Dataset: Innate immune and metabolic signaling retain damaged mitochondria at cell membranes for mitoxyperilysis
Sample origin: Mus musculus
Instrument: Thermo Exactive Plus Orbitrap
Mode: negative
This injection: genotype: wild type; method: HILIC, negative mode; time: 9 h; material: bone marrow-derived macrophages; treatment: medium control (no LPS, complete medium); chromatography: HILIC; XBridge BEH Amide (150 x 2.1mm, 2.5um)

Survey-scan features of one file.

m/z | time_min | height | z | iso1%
160.893 | 42.17 | 5.7e4 | - | -
237.871 | 42.17 | 5.0e4 | - | -
154.062 | 42.17 | 4.6e4 | - | -
144.045 | 42.17 | 3.7e4 | - | -
205.160 | 42.21 | 8.3e4 | - | -
269.889 | 42.21 | 4.4e4 | - | -
68.014 | 42.25 | 1.1e6 | - | -
214.833 | 42.25 | 5.2e5 | - | -
212.835 | 42.25 | 5.0e5 | - | -
109.041 | 42.25 | 4.5e5 | - | -
72.993 | 42.25 | 4.1e5 | - | -
91.030 | 42.25 | 2.4e5 | - | -
95.025 | 42.25 | 2.2e5 | - | -
97.041 | 42.25 | 2.2e5 | - | -
312.731 | 42.25 | 2.1e5 | - | -
96.009 | 42.25 | 2.1e5 | - | -
82.030 | 42.25 | 1.9e5 | - | -
111.020 | 42.25 | 1.6e5 | - | -
216.830 | 42.25 | 1.4e5 | - | -
99.020 | 42.25 | 1.4e5 | - | -
314.729 | 42.25 | 1.4e5 | - | -
114.020 | 42.25 | 1.3e5 | - | -
310.733 | 42.25 | 1.0e5 | - | -
88.004 | 42.25 | 8.7e4 | - | -
136.052 | 42.25 | 8.6e4 | - | -
116.035 | 42.25 | 8.1e4 | - | -
316.726 | 42.25 | 6.1e4 | - | -
167.837 | 42.25 | 3.7e4 | - | -
197.808 | 42.29 | 4.7e5 | - | -
195.811 | 42.29 | 3.2e5 | - | -
255.822 | 42.29 | 2.3e5 | - | -
199.805 | 42.29 | 1.6e5 | - | -
182.955 | 42.29 | 9.2e4 | - | -
230.766 | 42.29 | 5.6e4 | - | -
315.833 | 42.29 | 5.4e4 | - | -
234.761 | 42.29 | 5.1e4 | - | -
482.254 | 42.29 | 5.0e4 | 2 | 59
138.965 | 42.29 | 5.0e4 | - | -
261.892 | 42.29 | 4.8e4 | - | -
309.859 | 42.29 | 4.3e4 | - | -
258.052 | 42.29 | 3.9e4 | - | -
219.845 | 42.29 | 3.7e4 | - | -
391.289 | 42.33 | 6.4e5 | 1 | 17
247.843 | 42.33 | 3.2e5 | - | -
245.845 | 42.33 | 3.0e5 | - | -
257.819 | 42.33 | 2.1e5 | - | -
227.794 | 42.33 | 2.0e5 | - | -
138.860 | 42.33 | 1.8e5 | - | -
249.840 | 42.33 | 1.2e5 | - | -
136.967 | 42.33 | 1.0e5 | - | -
220.971 | 42.33 | 8.0e4 | - | -
307.077 | 42.33 | 7.8e4 | 1 | 22
238.877 | 42.33 | 6.9e4 | - | -
289.087 | 42.33 | 5.7e4 | 1 | 30
232.764 | 42.33 | 5.3e4 | - | -
204.904 | 42.33 | 4.8e4 | - | -
367.244 | 42.33 | 4.3e4 | - | -
271.887 | 42.33 | 4.3e4 | - | -
166.833 | 42.38 | 1.9e5 | - | -
163.840 | 42.38 | 1.4e5 | - | -
259.816 | 42.38 | 6.4e4 | - | -
220.853 | 42.38 | 4.4e4 | - | -
158.847 | 42.46 | 4.5e5 | - | -
210.932 | 42.46 | 4.3e4 | - | -
465.307 | 42.50 | 3.7e5 | 1 | 21
161.843 | 42.50 | 1.6e5 | - | -
441.263 | 42.54 | 4.7e4 | - | -
208.935 | 42.62 | 5.3e4 | - | -
843.993 | 42.66 | 9.6e4 | 2 | 82
813.981 | 42.71 | 1.1e5 | 2 | 75
236.177 | 42.75 | 5.7e4 | - | -
165.837 | 42.75 | 3.9e4 | - | -
76.970 | 42.79 | 1.1e5 | - | -
99.009 | 42.91 | 4.2e4 | - | -
94.981 | 42.95 | 7.7e5 | - | -
788.548 | 42.95 | 7.9e4 | - | -
106.041 | 43.00 | 5.0e4 | - | -
83.025 | 43.04 | 8.1e4 | - | -
145.862 | 43.41 | 7.5e4 | - | -
738.348 | 43.45 | 7.2e4 | 1 | 37
143.865 | 43.49 | 7.0e5 | - | -
189.861 | 43.49 | 6.6e4 | - | -
188.861 | 43.49 | 5.4e4 | - | -
141.868 | 43.54 | 1.1e6 | - | -
191.855 | 43.54 | 2.0e5 | - | -
185.866 | 43.54 | 1.0e5 | - | -
216.877 | 43.54 | 8.2e4 | - | -
139.873 | 43.54 | 5.3e4 | - | -
191.859 | 43.54 | 3.9e4 | - | -
789.552 | 43.54 | 3.7e4 | 1 | 31
214.880 | 43.58 | 3.1e5 | - | -
168.887 | 43.58 | 8.7e4 | - | -
766.381 | 43.62 | 7.0e4 | 1 | 39
245.895 | 43.70 | 1.2e5 | - | -
263.889 | 43.74 | 3.9e4 | - | -
216.880 | 43.79 | 1.1e5 | - | -
197.808 | 43.91 | 4.3e5 | - | -
243.899 | 43.91 | 4.0e5 | - | -
257.819 | 43.91 | 3.8e5 | - | -
195.811 | 43.91 | 3.4e5 | - | -
199.805 | 43.91 | 1.7e5 | - | -
259.816 | 43.91 | 9.9e4 | - | -
261.892 | 43.91 | 5.7e4 | - | -
219.845 | 43.99 | 5.4e4 | - | -
255.822 | 44.04 | 3.7e5 | - | -
